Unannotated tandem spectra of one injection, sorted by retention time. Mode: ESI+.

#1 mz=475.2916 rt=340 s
m/z	rel. int.
307.0945	100
251.0263	89
363.1602	85
364.1600	16
308.0988	15
252.0323	12
473.3340	9
419.2280	7
420.2312	4
228.9580	4
309.0969	4
104.9481	3
325.1070	3
365.1669	3
381.1684	2

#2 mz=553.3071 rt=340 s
m/z	rel. int.
363.1617	100
307.0948	64
419.2288	41
364.1638	30
251.0257	19
550.6312	19
308.0984	14
551.6317	13
420.2323	8
228.9601	5
475.2889	4
299.0521	3
123.0787	2
237.0979	2
252.0321	2
365.1649	2
530.7802	2
304.9489	2

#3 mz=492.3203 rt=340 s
m/z	rel. int.
363.1602	100
307.0951	72
251.0270	26
364.1638	25
308.0987	19
419.2222	17
104.9494	9
420.2334	8
186.9677	7
475.2840	7
365.1715	3
476.3005	3

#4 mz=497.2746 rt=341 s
m/z	rel. int.
497.2748	100
441.2103	27
442.2127	4
186.9673	3
443.2210	2
365.1684	2
385.1506	2
459.2216	2
98.9984	1
268.9823	1

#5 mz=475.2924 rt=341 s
m/z	rel. int.
307.0941	100
251.0255	98
363.1605	91
308.0976	26
364.1642	21
252.0280	17
419.2305	5
473.3345	4
325.1044	4
269.0390	3
253.0329	3
381.1675	3
420.2302	3
147.0824	2

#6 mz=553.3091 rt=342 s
m/z	rel. int.
363.1611	100
307.0942	50
364.1638	25
419.2266	22
251.0263	14
550.6252	14
308.0969	7
420.2265	6
551.6298	6
252.0287	4
476.2910	3
497.2708	3
475.2837	2
228.9585	2

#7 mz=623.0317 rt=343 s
m/z	rel. int.
623.0307	100
540.0021	75
477.9829	35
558.0131	26
475.9879	16
455.9818	15
393.9601	14
415.9622	10
413.9700	9
541.0050	8
331.9414	7
559.0151	4
351.9464	4
329.9403	4
333.9381	4
478.9890	4

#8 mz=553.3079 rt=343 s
m/z	rel. int.
363.1619	100
307.0945	56
419.2261	25
364.1648	22
251.0261	17
550.6288	15
308.0952	9
551.6277	8
475.2928	8
252.0297	5
420.2313	5
365.1724	3
381.1704	3
476.2978	2
421.2476	2
104.9539	2
181.0542	2
128.9148	2

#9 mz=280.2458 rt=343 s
m/z	rel. int.
218.0843	100
117.0285	60
119.0443	44
69.0191	44
205.0756	42
178.0491	41
91.0091	37
233.1087	36
81.0193	36
161.1031	33
98.9302	31
95.0396	29
114.0500	29
204.0759	28

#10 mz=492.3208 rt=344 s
m/z	rel. int.
363.1591	100
307.0948	73
251.0248	37
364.1637	25
419.2254	24
186.9676	19
308.1001	14
184.8624	10
128.9151	10
252.0313	8
475.2961	6
104.9530	6
420.2383	6
244.9364	6
489.3570	5

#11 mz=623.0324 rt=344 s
m/z	rel. int.
623.0312	100
540.0018	79
477.9839	29
558.0155	26
475.9883	18
393.9627	16
455.9795	15
541.0070	9
413.9654	9
415.9645	8
289.9238	7
331.9404	6
351.9467	5
457.9738	4
353.9459	4
395.9557	4
125.9535	4
559.0168	3

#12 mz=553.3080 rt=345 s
m/z	rel. int.
363.1605	100
307.0935	44
419.2251	38
550.6249	33
364.1617	20
551.6341	17
475.2924	12
420.2274	10
251.0266	10
228.9605	7
308.0919	5
186.9667	4
365.1675	4
252.0284	3
421.2364	3
184.8601	2
551.3412	2
269.0333	2

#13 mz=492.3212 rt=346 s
m/z	rel. int.
363.1601	100
307.0959	83
419.2241	33
364.1647	28
251.0228	20
186.9668	14
104.9503	13
308.1028	12
80.8990	11
441.2113	8
203.0691	6
166.9771	6
329.2264	6
181.0501	6
490.2948	6
365.1726	6
325.0919	5

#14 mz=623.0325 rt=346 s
m/z	rel. int.
623.0322	100
540.0028	77
477.9820	32
558.0127	28
475.9876	18
393.9622	14
455.9831	13
413.9687	12
331.9382	11
541.0083	10
415.9608	10
351.9482	8
457.9782	6
287.9309	4
125.9527	4
291.9207	4
329.9458	4
289.9261	4

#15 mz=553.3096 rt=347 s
m/z	rel. int.
363.1613	100
307.0928	48
550.6266	37
419.2281	32
551.6334	21
364.1624	17
251.0275	15
475.2947	11
308.0940	7
420.2319	7
104.9497	6
228.9601	6
299.3357	4
128.9188	3
365.1207	3
224.8555	3
356.0550	3
461.8580	3

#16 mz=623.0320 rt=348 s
m/z	rel. int.
623.0317	100
540.0026	67
477.9828	25
558.0143	21
475.9899	14
393.9605	14
455.9826	13
541.0032	11
415.9651	11
413.9698	11
331.9414	8
351.9436	6
457.9762	4
125.9528	4
559.0247	4

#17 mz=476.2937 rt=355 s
m/z	rel. int.
476.2911	100
474.2779	50
307.0937	39
251.0262	37
363.1620	27
420.2243	11
228.9608	9
364.1588	9
418.2159	8
128.9177	6
64.9231	4
147.0818	4
419.2177	4
308.1021	4
252.0288	4
337.0915	4
104.9536	4
309.0985	3

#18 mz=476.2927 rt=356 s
m/z	rel. int.
476.2917	100
474.2783	52
307.0932	44
251.0242	26
363.1637	21
364.1634	11
308.0984	9
104.9504	6
420.2263	5
252.0284	5
305.1592	4
418.2153	4
419.2324	4
134.9666	4
421.2310	4
186.9681	4
228.9557	3
309.0952	3

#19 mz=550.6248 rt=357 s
m/z	rel. int.
550.6246	100
363.1586	30
307.0927	16
251.0256	11
364.1690	9
128.9149	9
419.2246	8
323.1625	6
298.3331	6
420.2368	5
361.2545	5
186.9649	5
363.2019	5
307.1696	5
175.0036	4

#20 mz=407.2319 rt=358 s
m/z	rel. int.
407.2307	100
104.9493	14
351.1631	4
184.8654	4
244.9335	3
335.1661	2
277.0905	2

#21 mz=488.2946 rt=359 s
m/z	rel. int.
488.2929	100
407.2330	11
432.2249	8
104.9499	5
186.9697	5
408.2365	3
363.1604	2
195.0707	2

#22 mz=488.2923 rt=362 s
m/z	rel. int.
488.2939	100
104.9488	7
363.1591	6
407.2347	5
432.2283	5
185.8585	4
329.2315	4
186.9662	4
128.9133	4
184.8615	4
309.0603	4
434.2487	4

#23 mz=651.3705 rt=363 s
m/z	rel. int.
651.3763	100
337.0901	56
228.9589	20
595.3049	8
338.0892	8
407.2359	8
519.2535	7
649.4518	7
209.0548	7
309.1242	6
104.9490	6
64.9232	6
279.1382	6

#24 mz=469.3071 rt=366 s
m/z	rel. int.
469.3068	100
184.8604	12
279.1353	6
107.9254	5
186.9722	5
104.9475	5

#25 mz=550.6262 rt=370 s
m/z	rel. int.
550.6280	100
363.1642	11
307.0931	8
184.8607	5
419.2374	4
298.3279	3
251.1070	3
128.9152	3

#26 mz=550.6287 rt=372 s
m/z	rel. int.
550.6264	100
363.1536	11
355.0629	9
184.8610	8
223.0419	7
284.9965	4
298.3262	4
419.2236	4
307.0925	3
346.7741	3
296.3109	3
347.7733	3
495.2489	3
235.1095	3
318.9055	3
185.8628	2
186.9635	2
364.1627	2

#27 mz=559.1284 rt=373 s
m/z	rel. int.
559.1304	100
357.0567	17
228.9603	17
184.8610	12
225.0418	10
223.0356	6
337.0910	5
72.9966	5
242.8227	4
197.0547	4
104.9498	3
346.7854	3

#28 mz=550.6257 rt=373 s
m/z	rel. int.
550.6270	100
223.0396	25
355.0574	22
363.1610	19
299.0422	18
225.0204	11
307.0988	10
184.8602	9
284.9948	8
371.0852	6
242.8250	6
300.0520	5
547.4209	5
72.9984	4
226.9960	4
267.8791	4
373.0667	4
302.9998	4

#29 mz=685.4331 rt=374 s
m/z	rel. int.
685.4377	100
519.2558	32
228.9604	7
323.1311	6
135.0838	6
520.2573	6
521.2603	6
118.9282	5
337.0911	5
547.4661	5
128.9183	5
523.3398	5
268.9805	5

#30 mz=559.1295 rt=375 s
m/z	rel. int.
559.1286	100
223.0379	11
301.0445	9
225.0259	9
301.1932	7
184.8618	7
357.0585	6
284.9931	5
300.0432	5
226.0168	4
356.0582	4
299.0469	3
557.4102	3
358.0579	3
104.9464	3
227.0165	3
186.9697	3
286.9948	3

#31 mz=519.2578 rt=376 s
m/z	rel. int.
519.2572	100
299.0443	5
184.8625	4
517.3766	3
517.3060	2
516.3893	2
128.9155	2
181.0524	2
465.2407	2
444.3721	2
167.0277	2
517.4612	2
517.2539	2
344.9613	1

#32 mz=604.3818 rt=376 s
m/z	rel. int.
604.3828	100
602.3660	14
548.3160	6
519.2577	5
520.2596	2
546.3029	2
184.8592	1
186.9665	1
549.3140	1
521.2711	1
550.3205	1
601.4398	1
601.5340	1
293.1213	1
266.8791	1
228.9644	1
346.7804	1
474.2475	1

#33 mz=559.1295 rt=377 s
m/z	rel. int.
559.1300	100
184.8609	12
228.9618	9
357.0577	8
300.0464	7
299.0487	6
519.2546	6
225.0352	5
223.0365	5
302.0394	5
284.9949	4
285.9879	4
355.0548	4
226.0251	4
301.1987	3
557.4258	3
358.0652	3
123.0405	3

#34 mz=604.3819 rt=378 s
m/z	rel. int.
604.3813	100
602.3678	20
548.3179	7
519.2540	2
546.3030	2
549.3132	2
520.2601	2
474.2424	1
184.8587	1
547.2995	1
521.3043	1
346.7770	1

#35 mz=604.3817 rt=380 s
m/z	rel. int.
604.3811	100
602.3677	49
519.2553	9
548.3132	5
546.3007	4
520.2595	3
474.2448	2
547.3084	1
550.3257	1
184.8629	1
279.1352	1
549.3126	1

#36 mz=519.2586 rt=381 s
m/z	rel. int.
519.2565	100
517.4732	6
465.2434	4
517.3890	4
104.9501	4
184.8624	3
123.0779	3
446.3860	2
189.0243	2
284.7964	2
517.2725	2

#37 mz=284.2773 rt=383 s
m/z	rel. int.
284.2774	100
88.0271	7
102.0492	5
95.0420	5
282.2756	5
135.0771	5
184.1386	5

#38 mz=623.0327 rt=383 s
m/z	rel. int.
623.0323	100
540.0031	72
477.9841	25
558.0130	19
475.9858	13
455.9772	12
393.9611	11
541.0078	9
415.9651	7
413.9679	7
289.9255	6
559.0173	5
331.9400	4
351.9495	4
457.9796	4
602.0297	4
381.2878	4

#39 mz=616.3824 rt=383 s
m/z	rel. int.
616.3828	100
535.3204	12
560.3151	7
561.3204	3
536.3234	2
562.3309	1
540.0021	1
346.7736	1
228.9604	1
563.3304	1
337.0887	1
537.3234	1
486.2396	1
132.9493	1
226.8531	1
184.8594	1
504.2513	1
381.2911	1

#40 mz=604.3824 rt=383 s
m/z	rel. int.
604.3810	100
602.3666	95
519.2587	46
184.8606	28
520.2618	23
535.3250	21
381.2920	17
536.3185	16
279.1431	11
546.2966	10
107.9221	10
346.7747	9
162.8797	9
601.4479	8
521.2645	8
602.5195	7
181.0566	6
309.8723	6

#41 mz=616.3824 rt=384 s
m/z	rel. int.
616.3821	100
535.3206	11
560.3167	7
536.3197	4
561.3241	3
562.3337	3
540.0063	2
486.2390	1
184.8590	1
537.3256	1
226.8598	1
337.0980	1
242.8306	1
266.8634	1
613.4074	1
237.0888	1
504.2509	1

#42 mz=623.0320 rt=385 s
m/z	rel. int.
623.0316	100
540.0024	75
477.9846	25
558.0160	22
475.9873	15
415.9650	15
541.0068	10
455.9844	9
393.9619	9
413.9704	6
289.9249	5
457.9756	5
184.8601	5
351.9478	4
291.9189	4
620.4042	4
331.9380	4
559.0177	4

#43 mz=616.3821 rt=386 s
m/z	rel. int.
616.3820	100
535.3219	13
560.3175	7
536.3247	4
562.3373	4
540.0026	3
561.3187	3
228.9622	2
337.0936	1
226.8520	1
242.8212	1
504.2515	1
184.8605	1
197.0520	1
317.2030	1
613.3209	1
263.1382	1

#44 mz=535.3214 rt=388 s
m/z	rel. int.
535.3214	100
479.2505	11
184.8615	11
282.2629	10
363.1630	5
497.2729	5
480.2621	4
299.2869	3
405.1774	3
186.9644	3
533.4183	2
283.2652	2
495.2656	2
445.1719	2
311.1328	2
80.8997	2

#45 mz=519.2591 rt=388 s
m/z	rel. int.
519.2579	100
184.8610	6
517.4252	3
517.3625	3
381.2915	3
195.0702	2
207.0717	2
186.9629	2
123.0044	2
128.9179	2
444.3774	2
267.1409	2
124.0815	2
460.2483	2

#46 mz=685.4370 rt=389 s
m/z	rel. int.
685.4385	100
519.2577	9
184.8595	8
104.9505	4
244.9347	3
308.8611	3
313.1416	3
228.9582	3
284.7942	2
601.2684	2
242.8278	2

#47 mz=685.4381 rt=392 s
m/z	rel. int.
685.4386	100
519.2568	9
184.8604	6
520.2611	4
346.7788	3
683.4352	3
266.8663	2
267.1443	2
181.0548	2
665.1357	2
284.8003	2
683.4839	2
547.4760	2

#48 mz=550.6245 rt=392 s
m/z	rel. int.
550.6276	100
184.8604	16
363.1663	5
346.7690	3
419.2301	3
104.9499	3
284.7899	2
242.8241	2
186.8592	2
266.8756	2
547.3891	2
385.2556	2
207.0746	2

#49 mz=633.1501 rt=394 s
m/z	rel. int.
633.1512	100
357.0535	7
346.7790	4
225.0358	4
356.0605	3
184.8622	3
631.4808	3
223.0419	3
299.0412	3
284.9936	2
300.0436	2
301.0410	2
343.0071	2
373.0916	2
361.0070	2
631.3827	2
359.0216	2
224.0414	2

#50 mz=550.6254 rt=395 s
m/z	rel. int.
550.6266	100
184.8596	13
363.1635	6
346.7783	5
209.9171	3
123.0019	2
298.3264	2
266.8737	2
367.1542	2
548.6135	2
185.8616	2
487.4122	1
242.8274	1
142.9727	1
197.0497	1

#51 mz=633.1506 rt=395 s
m/z	rel. int.
633.1509	100
357.0554	10
301.0431	6
223.0391	6
299.0450	5
356.0597	4
300.0458	4
355.0578	3
225.0390	3
225.0193	3
184.8588	3
286.9880	2
284.9899	2
358.0641	2
359.0144	2
361.0129	2
226.0215	2
371.0931	2

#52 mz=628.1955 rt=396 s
m/z	rel. int.
355.0587	100
299.0446	62
223.0404	59
284.9918	35
225.0207	28
356.0587	26
359.0162	24
357.0559	23
371.0888	17
300.0451	12
360.0161	12
301.0428	12
224.0409	11
373.0695	10
297.0643	10
429.0827	10
167.0220	10
303.0045	10

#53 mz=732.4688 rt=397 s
m/z	rel. int.
732.4681	100
730.4520	22
676.4036	4
677.4092	2
674.3915	1

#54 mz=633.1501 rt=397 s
m/z	rel. int.
633.1503	100
357.0521	11
355.0566	8
329.2283	7
223.0370	6
299.0489	5
301.0403	5
225.0345	5
356.0589	4
286.9868	4
346.7786	4
631.4033	4
361.0147	4
300.0470	3
284.9927	3
631.4828	3
184.8572	3
358.0572	3

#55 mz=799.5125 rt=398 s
m/z	rel. int.
799.5131	100
407.2309	35
488.2917	26
279.1369	10
663.4103	8
408.2333	7
489.2969	7
732.4712	5
151.0408	4
360.2051	3
266.8718	2
184.8596	2
664.4219	2
733.4784	2
519.2580	2
730.4459	2
796.4691	2
271.0937	2

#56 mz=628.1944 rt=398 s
m/z	rel. int.
355.0574	100
299.0467	55
223.0394	41
356.0588	40
284.9929	36
359.0165	34
225.0205	31
371.0916	21
357.0566	18
224.0417	15
372.0891	11
300.0421	11
429.0848	11
285.9948	11
373.0707	10
303.0025	9
184.8628	8
167.0239	8

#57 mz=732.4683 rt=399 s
m/z	rel. int.
732.4684	100
730.4533	36
676.4021	6
674.3919	2
677.4072	2
279.1375	1

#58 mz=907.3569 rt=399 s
m/z	rel. int.
907.3565	100
887.3776	1
124.0474	1
808.3339	1
488.2935	1
886.3781	1
515.1990	1
247.1499	1
119.0469	1

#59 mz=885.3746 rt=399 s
m/z	rel. int.
885.3758	100
767.2947	61
119.0458	52
807.3260	35
689.2402	29
649.2121	24
768.2958	20
808.3441	15
650.2167	10
690.2520	10
571.1617	8
455.1007	7
377.0504	7
769.2964	6
730.2841	5
495.1216	5
91.0074	5
810.3331	4

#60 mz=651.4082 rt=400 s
m/z	rel. int.
651.4094	100
649.3937	58
279.1389	6
595.3456	5
337.0930	5
593.3289	4
594.3314	2
521.2828	2
184.8623	2
596.3508	2
346.7830	1
575.3231	1
519.2535	1
309.1588	1
338.0917	1

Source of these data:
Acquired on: impact HD
Preparation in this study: Culture extracts by C18 SPE, resuspended in 80% methanol with amitriptyline standard; UltiMate 3000 UPLC, Kinetex C18 column (50x2.1 mm), Maxis Q-TOF, ESI positive, 5-100% acetonitrile gradient.
Extract: methanol
Medium: DSMZ medium 830
Run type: medium control
Setting: growth temperature 28 C
Study: Untargeted LC-MS/MS bacterial exometabolome
Keywords: Natural products
